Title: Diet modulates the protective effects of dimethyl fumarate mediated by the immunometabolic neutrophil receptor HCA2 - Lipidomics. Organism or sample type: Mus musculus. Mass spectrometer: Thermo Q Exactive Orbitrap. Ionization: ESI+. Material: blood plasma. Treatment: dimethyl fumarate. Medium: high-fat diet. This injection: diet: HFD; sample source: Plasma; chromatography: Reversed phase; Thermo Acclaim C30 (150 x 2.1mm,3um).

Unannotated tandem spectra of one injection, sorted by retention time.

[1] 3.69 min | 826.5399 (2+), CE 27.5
#mz	abundance
131.0701	3
133.0864	27
137.0595	2
155.0701	2
177.1127	9
239.1497	3
243.1232	2
283.1762	2
287.1498	3
309.2797	100
310.2830	3
331.1769	3
375.2032	2
419.2286	2

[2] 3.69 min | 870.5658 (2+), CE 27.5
#mz	abundance
131.0699	3
133.0864	29
137.0596	2
155.0700	3
177.1127	9
239.1495	3
283.1760	3
309.2796	100
310.2833	3
327.2026	2
331.1763	2
375.2018	2
419.2298	2
463.2548	2

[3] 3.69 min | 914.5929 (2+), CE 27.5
#mz	abundance
131.0704	2
133.0863	31
137.0598	3
155.0705	2
177.1128	11
221.1379	2
243.1228	2
283.1752	3
309.2797	100
310.2828	16
311.2944	7
327.1997	3
463.2539	3
1445.9875	2

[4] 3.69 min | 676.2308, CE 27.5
#mz	abundance
557.1652	9
616.1791	100
657.2107	2

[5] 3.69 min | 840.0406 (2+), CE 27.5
#mz	abundance
131.0701	3
133.0864	30
134.0892	2
137.0595	3
177.1131	8
202.0529	2
214.8471	2
287.1512	2
309.2795	100
309.3144	6
310.2833	21
335.4661	3
355.5499	2
694.9100	4

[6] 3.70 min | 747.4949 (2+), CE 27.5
#mz	abundance
108.3584	13
133.0871	46
205.5551	12
283.2633	100
309.2801	12
462.6894	16
464.3264	11

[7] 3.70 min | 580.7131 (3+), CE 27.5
#mz	abundance
184.0736	47
263.9756	23
281.3780	22
306.4734	25
309.2803	100
535.9755	29
901.6330	32
918.3867	33
961.2750	36
964.0231	28
1099.7980	33
1143.9203	34
1297.6437	33
1576.5486	38

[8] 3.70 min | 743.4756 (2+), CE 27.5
#mz	abundance
107.4709	12
125.4642	14
133.0867	47
144.3670	15
150.2038	17
177.1122	17
309.2798	100
400.1069	17
681.0662	16
1214.0902	20

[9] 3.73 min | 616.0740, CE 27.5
#mz	abundance
61.9067	5
89.0602	5
91.9504	6
113.8592	2
133.0872	3
557.1654	100

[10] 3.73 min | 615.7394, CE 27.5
#mz	abundance
61.9068	4
89.0601	4
91.9484	5
91.9535	9
489.6713	4
498.1460	5
557.1661	100

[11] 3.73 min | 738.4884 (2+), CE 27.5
#mz	abundance
111.0443	5
121.1015	3
131.0709	3
133.0864	38
155.0710	4
177.1128	11
199.0979	4
239.1499	3
243.1235	4
287.1497	3
309.2797	100
310.2823	6
331.1753	3
375.2024	3

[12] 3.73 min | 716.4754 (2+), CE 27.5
#mz	abundance
111.0445	4
131.0707	5
133.0864	44
135.1173	4
137.0608	4
155.0705	5
177.1127	12
184.0751	5
199.0974	4
239.1489	4
243.1246	4
287.1500	5
309.2795	100
310.2821	5

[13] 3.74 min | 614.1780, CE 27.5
#mz	abundance
56.0087	3
89.0603	7
91.9541	9
133.0864	4
244.1779	4
360.3218	4
401.1289	4
555.1699	34
614.1832	100

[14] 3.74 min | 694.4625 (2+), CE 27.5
#mz	abundance
131.0708	4
133.0864	39
155.0710	5
160.5215	3
177.1133	9
184.0743	5
196.5947	4
243.1237	5
265.2519	4
307.2310	4
309.2796	100
309.3150	5
343.0698	4
890.9016	4

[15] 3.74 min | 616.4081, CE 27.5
#mz	abundance
50.9142	2
61.9068	4
89.0598	4
91.9541	7
157.8161	2
226.9627	3
250.7777	3
284.0091	3
543.1544	4
557.0784	3
557.1658	100

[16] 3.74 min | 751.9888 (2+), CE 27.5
#mz	abundance
111.0446	6
113.0605	4
131.0701	4
133.0863	50
135.1177	3
137.0610	3
155.0707	4
177.1123	12
199.0974	4
239.1497	4
287.1499	3
309.2797	100
310.2833	21
839.4023	3

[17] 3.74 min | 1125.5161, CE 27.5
#mz	abundance
91.9499	54
104.1075	27
318.6580	13
498.9991	12
505.9697	12
600.4173	11
616.1792	100

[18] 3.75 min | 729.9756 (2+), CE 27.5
#mz	abundance
111.0450	9
113.0606	4
133.0863	42
135.1176	4
137.0606	4
155.0711	4
177.1136	11
184.0743	4
199.0976	5
283.1751	5
309.2447	6
309.2797	100
309.3148	5
680.1556	5

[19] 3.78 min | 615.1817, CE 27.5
#mz	abundance
86.0968	14
91.9509	20
139.9049	10
146.9819	25
203.1801	11
209.9410	11
212.8507	13
224.0729	12
236.1657	12
247.2408	12
488.2844	29
499.6602	11
556.1686	28
615.1869	100

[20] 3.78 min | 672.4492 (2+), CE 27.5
#mz	abundance
133.0862	36
134.3068	10
146.9819	10
177.1128	17
184.0749	22
253.3241	10
309.2797	82
329.8081	10
466.9560	9
487.2825	13
489.3567	100
550.8984	11
613.3519	58
1058.9408	11

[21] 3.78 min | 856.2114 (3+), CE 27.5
#mz	abundance
177.1113	17
220.4028	12
309.2800	15
311.2944	100
312.3001	13
316.5794	14
522.6968	18
932.9904	16
1234.0656	17
1616.1687	17
1799.9430	20
2492.0376	20

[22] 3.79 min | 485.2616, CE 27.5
#mz	abundance
87.1100	24
91.9516	100
146.9820	40
247.0282	33
265.7851	32
276.2370	29
298.1399	34
454.7861	30
485.2639	66

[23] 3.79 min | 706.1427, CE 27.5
#mz	abundance
91.9487	100
91.9549	68
155.1313	31
184.0741	56
206.2044	31
343.9910	34
476.5757	33
521.1458	55
655.8589	30
678.1505	68

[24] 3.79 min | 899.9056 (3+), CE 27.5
#mz	abundance
248.9829	14
279.5987	14
303.5115	14
309.2810	19
311.2948	100
312.2995	14
402.3438	15
487.2827	29
546.3524	50
1355.6957	23
2166.2012	22

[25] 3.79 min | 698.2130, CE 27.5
#mz	abundance
89.0599	71
91.9507	100
124.1326	31
133.0860	40
203.8042	34
394.6622	33
521.1411	68
662.1830	37
663.3801	33

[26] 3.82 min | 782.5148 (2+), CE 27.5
#mz	abundance
111.0440	3
133.0863	31
137.0597	3
177.1123	9
184.0737	8
199.0965	2
239.1476	3
287.1490	3
309.2798	100
310.2829	6
311.2960	7
331.1738	3
549.2831	3
1029.6519	3

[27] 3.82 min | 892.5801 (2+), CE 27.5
#mz	abundance
133.0864	45
177.1125	12
184.0737	99
185.0772	13
309.2797	100
331.1789	8
467.2257	7
497.4898	8
524.3759	8
525.3743	14
769.6225	8
1001.9518	9
1134.8055	8
1552.7778	9

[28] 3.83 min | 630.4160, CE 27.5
#mz	abundance
89.0601	36
91.9485	52
91.9534	100
357.4253	54
407.6645	45
567.5184	51

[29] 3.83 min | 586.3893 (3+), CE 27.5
#mz	abundance
144.7675	43
170.8533	54
175.7819	55
229.5032	55
237.9861	63
244.6100	62
261.8235	62
379.8951	67
685.6282	84
1131.0529	100

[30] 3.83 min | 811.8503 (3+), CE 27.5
#mz	abundance
184.0744	38
222.6582	25
244.5591	28
309.2809	60
311.2955	100
325.9347	28
433.8606	30
822.3257	37
1497.0161	52

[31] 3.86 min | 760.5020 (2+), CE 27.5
#mz	abundance
106.3128	5
111.1168	8
117.0915	10
131.0706	10
133.0864	100
175.0973	5
177.1127	25
184.0733	22
239.1497	7
243.1268	5
309.2793	90
310.2830	7
409.1427	5
1072.7377	5

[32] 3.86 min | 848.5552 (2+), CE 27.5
#mz	abundance
133.0863	45
155.0706	6
177.1123	16
241.0133	6
245.8962	6
309.2793	100
310.2840	23
325.6876	6
437.6259	7
456.1419	8
577.3701	8
1320.7520	10
1461.2689	8
1498.2316	10

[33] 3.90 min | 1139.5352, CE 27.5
#mz	abundance
86.0967	9
91.9522	2
104.1075	4
146.9821	7
487.2809	6
488.2840	6
489.2868	3
546.3542	6
547.3574	5
548.3607	2
616.1787	100
657.2057	2
799.2552	2
1139.5347	2

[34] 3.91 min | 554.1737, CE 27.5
#mz	abundance
69.9735	32
89.0601	45
91.9486	100
91.9545	53
104.1072	95
184.0735	68
541.3726	42

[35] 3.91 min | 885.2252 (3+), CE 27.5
#mz	abundance
245.7823	23
303.5231	26
309.2800	36
311.2959	100
314.8891	27
324.8074	25
552.8031	33
1084.8097	37

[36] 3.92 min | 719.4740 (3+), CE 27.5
#mz	abundance
177.1127	15
199.7176	8
239.1499	10
252.2427	10
309.2802	11
311.2958	100
312.3006	24
429.1243	9
696.5552	11

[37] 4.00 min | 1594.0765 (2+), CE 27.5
#mz	abundance
341.3073	2
487.2812	63
488.2847	17
538.3882	4
539.3928	2
546.3551	100
547.3582	34
548.3594	2
1069.7198	10
1070.7252	9
1071.7278	1

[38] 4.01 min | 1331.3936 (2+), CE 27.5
#mz	abundance
341.3061	2
487.2812	81
488.2845	12
538.3899	3
546.3550	100
547.3580	18
1069.7198	8
1070.7235	4

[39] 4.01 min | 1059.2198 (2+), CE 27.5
#mz	abundance
184.0738	100
198.0898	31
324.0916	30
342.5364	34
359.8311	33
386.0728	34
487.4160	35
506.3673	56
524.3712	90
546.3525	34
837.5659	35
858.2377	42
872.8012	42
938.2763	37

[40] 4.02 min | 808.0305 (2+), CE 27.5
#mz	abundance
118.7616	46
133.0857	68
184.0740	78
399.5244	82
582.6161	85
626.1596	93
1238.8044	98
1314.4424	100

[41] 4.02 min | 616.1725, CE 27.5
#mz	abundance
53.0286	3
60.8993	4
73.9601	3
91.9521	19
557.1644	29
616.1800	100

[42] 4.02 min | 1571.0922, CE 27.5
#mz	abundance
124.9999	1
184.0739	76
185.0771	4
341.3064	3
487.2824	5
506.3629	17
507.3661	6
524.2903	1
524.3076	1
524.3728	100
525.2942	1
525.3760	37
538.3882	3
546.3568	6

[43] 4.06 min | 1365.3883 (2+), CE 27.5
#mz	abundance
341.3065	2
487.2070	2
487.2809	63
488.2848	7
538.3853	3
546.2862	2
546.3550	100
547.3583	15
835.0179	1
935.9933	2
1069.7245	14
1070.7316	4
1602.0392	2
2538.6733	2

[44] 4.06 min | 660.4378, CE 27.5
#mz	abundance
54.6014	17
88.2609	18
89.0600	51
91.9520	100
95.5926	19
116.5881	19
117.7611	18
118.5826	20
184.0739	29
287.5569	20

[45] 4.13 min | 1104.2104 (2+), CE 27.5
#mz	abundance
276.9900	3
339.9436	3
341.3045	4
487.2808	88
488.2858	16
546.3547	100
546.4375	5
547.3592	21
641.9171	4
1069.7262	10

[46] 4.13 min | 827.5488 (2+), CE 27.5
#mz	abundance
133.0863	28
155.0714	5
177.1124	9
198.7779	4
224.1213	4
238.4854	4
282.1864	5
309.2805	7
311.2952	100
529.7028	6
639.4177	6
769.6213	5

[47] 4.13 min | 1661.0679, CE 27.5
#mz	abundance
114.2870	9
133.1151	11
159.1037	13
159.3658	13
175.8132	15
262.3721	16
347.6904	16
487.2808	100
546.3520	95
624.1108	21
644.0676	21
1337.5375	27
1450.2069	23

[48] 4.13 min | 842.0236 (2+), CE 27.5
#mz	abundance
133.0865	95
177.1129	41
261.4018	46
261.8641	42
309.2799	89
311.2958	100
484.1160	56
516.6055	51
630.4910	57
760.9217	65
829.1512	61
1133.8447	72
1371.2709	81
1373.0780	79

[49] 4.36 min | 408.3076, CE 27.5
#mz	abundance
81.0189	100
91.9496	35
94.0268	24
130.0396	21
250.1780	46

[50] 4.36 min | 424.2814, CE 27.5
#mz	abundance
53.0837	26
91.9524	100
108.0683	34
124.9386	36

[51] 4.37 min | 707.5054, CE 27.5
#mz	abundance
62.0008	8
91.9480	18
91.9536	31
126.9343	10
171.8615	9
241.2233	10
270.9364	10
409.2575	11
537.6671	10
707.5106	100

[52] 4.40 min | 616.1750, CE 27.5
#mz	abundance
67.8918	8
91.9509	27
471.2255	11
557.1629	35
616.1790	100

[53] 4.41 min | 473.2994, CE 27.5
#mz	abundance
91.9501	79
439.4515	30
473.2973	100

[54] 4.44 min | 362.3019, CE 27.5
#mz	abundance
91.9540	1
124.0042	1
124.1536	1
151.9954	1
153.1799	2
195.2347	1
362.3038	100

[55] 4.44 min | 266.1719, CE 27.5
#mz	abundance
58.9090	1
91.9524	4
220.1676	6
225.0460	2
266.1734	100

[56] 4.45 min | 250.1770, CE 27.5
#mz	abundance
66.0742	1
91.9526	1
123.9910	1
152.9047	1
174.1100	1
210.1446	1
250.1784	100

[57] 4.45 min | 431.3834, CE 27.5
#mz	abundance
66.0900	56
82.0955	59
91.9487	67
91.9539	100
126.0139	57
258.8389	63
271.8387	66
367.6634	71

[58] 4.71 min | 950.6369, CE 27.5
#mz	abundance
87.0443	4
89.0600	10
91.9483	4
91.9542	7
133.0868	10
203.1070	4
221.1190	5
259.1699	100
309.2811	5
415.1747	4
471.2382	5
527.2966	4
543.2982	4
599.3583	5

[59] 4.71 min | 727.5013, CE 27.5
#mz	abundance
89.0601	7
91.9502	11
120.9664	4
219.1740	4
264.2399	4
317.6557	4
346.3338	7
355.9620	4
382.7684	4
448.2836	24
466.2932	100
466.3593	5
509.3354	19
612.6224	4

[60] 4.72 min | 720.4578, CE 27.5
#mz	abundance
51.0273	5
89.0601	4
90.9085	2
90.9142	2
91.9499	6
120.9666	4
184.0739	11
195.0044	4
219.1757	5
339.2898	8
441.2390	23
459.2494	100
459.3140	6
502.2930	18

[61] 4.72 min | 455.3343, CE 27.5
#mz	abundance
80.9823	3
87.8919	3
87.9427	3
91.9477	4
91.9533	8
210.9117	3
455.3354	100

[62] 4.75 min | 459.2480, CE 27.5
#mz	abundance
52.0575	21
91.9495	35
91.9544	33
459.2487	100

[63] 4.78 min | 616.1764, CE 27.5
#mz	abundance
73.9999	11
87.0489	12
89.8691	11
91.9487	31
104.1073	57
149.8539	11
159.1223	13
192.7968	12
193.0134	14
212.0306	12
306.0494	12
449.8121	13
557.1637	24
616.1780	100

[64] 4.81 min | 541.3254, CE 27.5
#mz	abundance
54.9948	39
91.9535	100
96.1192	49
108.9464	49
114.0280	46
172.0904	52
180.9841	50
353.6810	53
359.3012	50

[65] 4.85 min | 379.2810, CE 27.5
#mz	abundance
57.0756	9
91.9503	29
201.7775	12
379.2832	100

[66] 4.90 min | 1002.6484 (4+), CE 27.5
#mz	abundance
302.2699	11
307.2632	15
309.2796	100
310.2834	17
325.3329	13
476.1516	13
530.0496	13
1180.3206	15
1446.9391	20

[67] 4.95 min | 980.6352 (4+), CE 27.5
#mz	abundance
274.0508	9
307.2639	18
309.2792	100
310.2828	19
338.5982	11
385.1475	10
406.9497	12
2104.6387	17

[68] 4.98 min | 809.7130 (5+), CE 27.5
#mz	abundance
309.2791	100
310.2846	22
390.6284	25
502.9141	22
508.7038	31
634.7631	25
741.4098	27
3027.8926	39

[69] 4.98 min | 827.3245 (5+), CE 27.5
#mz	abundance
309.2804	100
310.2828	20
390.8147	11
1278.1864	15
1433.7870	14
1911.4249	18
2914.3989	22
3609.1382	22

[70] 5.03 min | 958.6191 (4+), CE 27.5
#mz	abundance
298.4341	8
309.2793	100
310.2825	18
331.1768	9
417.4949	9
464.8183	10
489.3911	11
508.8411	11
1445.7961	13

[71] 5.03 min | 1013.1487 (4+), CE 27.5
#mz	abundance
309.2793	100
310.2823	22
534.1109	15
570.3911	15
705.2118	15
2491.7793	20
2598.8022	20
3269.0371	20

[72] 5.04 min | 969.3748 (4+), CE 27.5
#mz	abundance
307.2638	17
309.2794	100
310.2836	24
436.8866	9
463.2521	12
492.0157	11
508.7227	15
795.4724	13
1214.1333	15
2486.8306	14
3654.8899	16

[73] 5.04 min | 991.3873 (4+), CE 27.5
#mz	abundance
283.3431	10
307.2643	25
309.2794	100
310.2838	22
329.3028	10
390.2005	10
498.5691	11
499.5548	11
653.1102	12
682.9470	14
850.0102	15

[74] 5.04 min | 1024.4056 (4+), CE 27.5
#mz	abundance
307.2638	15
309.2793	100
310.2840	28
396.4763	15
508.7443	18
546.6999	21
574.5325	18
859.6988	26
1107.3008	23
1177.5895	20
1771.3657	20
1927.5063	21
2302.8999	19

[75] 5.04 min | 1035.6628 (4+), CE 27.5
#mz	abundance
309.2793	100
883.5934	17
924.2961	17
954.1308	17
1161.0729	17
2577.4512	20

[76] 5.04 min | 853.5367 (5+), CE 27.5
#mz	abundance
296.5479	12
309.2805	100
310.2827	16
314.1719	11
407.8027	11
1534.7705	18
2031.1052	18

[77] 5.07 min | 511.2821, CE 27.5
#mz	abundance
82.9521	7
91.9530	23
104.1077	7
142.9391	100
148.8746	8
197.1876	8
390.2228	8

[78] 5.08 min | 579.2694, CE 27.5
#mz	abundance
84.0726	6
91.9492	12
91.9551	11
104.1073	16
105.1111	7
142.9389	34
164.9209	100
176.1923	6
184.0741	30
185.0767	9

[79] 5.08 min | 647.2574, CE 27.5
#mz	abundance
75.0164	2
79.0672	2
91.9503	7
142.9390	30
164.9211	100
232.9085	41
473.9750	3
545.8947	2

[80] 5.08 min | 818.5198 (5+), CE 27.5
#mz	abundance
283.2647	9
283.4481	9
309.2791	100
310.2838	20
507.3958	10
508.5979	13
635.4764	11
3402.8452	14

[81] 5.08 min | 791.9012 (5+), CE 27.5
#mz	abundance
309.2788	100
310.2830	13
1810.0063	23
2401.9902	19
3010.3970	19

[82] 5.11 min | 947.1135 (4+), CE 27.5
#mz	abundance
307.2643	8
309.2801	100
310.2824	18
509.4693	9
727.5468	10
892.4581	12
2797.0217	13
2829.2332	14

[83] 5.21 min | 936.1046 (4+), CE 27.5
#mz	abundance
309.2788	58
415.1758	94
416.1797	50
471.2389	76
472.2434	67
527.3019	83
528.3057	100
564.2331	36
581.2415	50
582.2427	57
620.2952	44
638.3049	43
676.3582	55
732.4204	62

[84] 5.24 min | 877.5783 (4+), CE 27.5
#mz	abundance
240.9097	6
260.0015	6
277.5971	5
278.5943	5
289.3097	6
309.2795	100
310.2826	20
508.6541	8
559.1399	6
2784.8914	8

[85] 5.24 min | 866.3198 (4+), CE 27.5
#mz	abundance
241.7184	5
307.2589	7
309.2798	100
310.2826	17
459.7845	6
501.5377	6
569.5270	7
644.0759	7
998.1960	8

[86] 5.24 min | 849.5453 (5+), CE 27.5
#mz	abundance
309.2797	100
310.2839	21
422.5835	7
468.3518	11
612.3868	8
967.6630	8
1211.3824	8
1592.7714	8
1593.2516	9
1593.6812	11
1997.9192	10
2119.9172	10
2965.4832	12
3678.9480	11

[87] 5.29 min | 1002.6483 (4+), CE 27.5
#mz	abundance
308.4816	6
309.2795	100
310.2836	17
327.2029	7
371.2317	7
415.2514	6
423.3041	6
451.8553	5
617.7558	6
624.0195	7
628.6344	6
668.9890	8
675.9662	7
700.1865	7

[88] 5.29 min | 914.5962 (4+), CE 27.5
#mz	abundance
303.3631	9
304.5521	7
307.2626	8
309.2791	100
310.2823	24
375.1979	7
725.1836	10
1027.7809	10
2536.1116	11
2846.9680	11
3600.6553	11

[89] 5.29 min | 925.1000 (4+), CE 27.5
#mz	abundance
307.2667	11
309.2795	100
310.2828	27
345.6268	9
419.2239	11
433.1658	10
438.4864	13
800.2202	12
1549.5438	16

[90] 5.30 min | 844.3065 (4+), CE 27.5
#mz	abundance
262.1898	5
307.2644	7
309.2794	100
310.2837	14
508.6463	8

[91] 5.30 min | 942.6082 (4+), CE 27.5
#mz	abundance
264.3192	9
307.2637	14
309.2792	57
310.2841	12
367.9275	11
508.7030	12
647.4459	12
942.6072	100
1061.4679	14
3304.4187	15
